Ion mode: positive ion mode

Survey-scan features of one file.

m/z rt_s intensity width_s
228.192 1021 3.5e2 5
340.351 1021 2.6e2 5
321.308 1021 2.3e2 5
615.496 1021 1.4e2 26
645.553 1021 1.4e2 4
572.447 1022 2.4e2 9
577.521 1022 1.5e2 9
312.321 1022 1.4e2 4
454.388 1023 2.6e2 3
656.549 1023 2.0e2 16
586.485 1023 1.9e2 4
549.492 1023 1.6e2 8
520.465 1023 1.6e2 25
594.570 1023 2.6e2 44
648.612 1023 2.0e2 65
568.561 1023 1.7e2 30
650.621 1024 1.6e2 8
556.438 1024 1.6e2 9
537.493 1024 1.5e2 25
571.456 1024 1.5e2 6
493.426 1024 1.5e2 6
570.448 1024 2.4e2 16
758.195 1024 1.7e2 15
498.386 1024 1.5e2 54
540.531 1024 1.4e2 3
622.597 1025 2.1e2 23
579.538 1025 1.7e2 22
568.559 1025 1.7e2 8
610.596 1025 1.6e2 9
658.496 1025 1.6e2 15
591.537 1025 1.5e2 7
604.554 1025 2.4e2 56
535.471 1025 1.6e2 5
482.414 1026 2.5e2 22
538.508 1026 2.5e2 14
454.375 1026 2.3e2 5
582.572 1026 2.0e2 36
494.442 1026 1.7e2 9
552.525 1026 2.6e2 71
563.496 1026 1.9e2 4
646.597 1026 1.8e2 46
419.313 1026 1.6e2 5
640.556 1026 1.5e2 6
614.495 1027 2.8e2 42
592.558 1027 2.7e2 99
520.466 1027 1.8e2 14
607.567 1027 1.5e2 5
523.479 1027 1.5e2 44
548.501 1027 2.1e2 5
512.402 1027 1.5e2 30
570.453 1028 2.2e2 24
636.614 1028 2.0e2 25
573.457 1028 1.7e2 7
445.311 1028 1.7e2 47
496.456 1028 1.9e2 5
588.523 1028 1.8e2 27
494.448 1028 1.7e2 26
480.430 1028 1.6e2 15
551.507 1028 1.6e2 7
670.569 1028 1.5e2 27
621.579 1028 1.5e2 9
580.556 1029 2.7e2 42
602.536 1029 1.9e2 37
616.554 1029 1.8e2 10
542.426 1029 1.6e2 9
549.480 1029 1.4e2 4
518.447 1029 1.4e2 32
440.351 1029 2.7e2 42
618.567 1029 2.4e2 75
593.561 1029 1.5e2 7
660.612 1029 1.4e2 16
698.587 1029 1.4e2 19
600.497 1030 1.9e2 10
548.495 1030 2.4e2 73
526.418 1030 1.9e2 42
554.542 1030 1.7e2 54
498.390 1030 1.6e2 6
607.576 1030 1.5e2 4
492.432 1030 1.5e2 29
521.460 1030 1.4e2 10
632.582 1031 2.2e2 60
574.507 1031 2.0e2 44
615.500 1031 1.7e2 17
438.378 1031 1.5e2 56
419.310 1031 2.8e2 14
608.583 1031 2.8e2 43
401.279 1031 1.8e2 35
572.427 1031 1.8e2 5
601.507 1031 1.5e2 16
708.486 1032 2.5e2 5
540.526 1032 1.8e2 7
563.503 1032 1.8e2 5
764.510 1032 6.6e2 6
763.492 1032 6.2e2 6
750.497 1032 3.5e2 5
663.439 1032 3.4e2 7
606.571 1032 2.8e2 109
620.584 1032 2.5e2 79
708.493 1032 2.5e2 7
662.624 1032 1.5e2 14
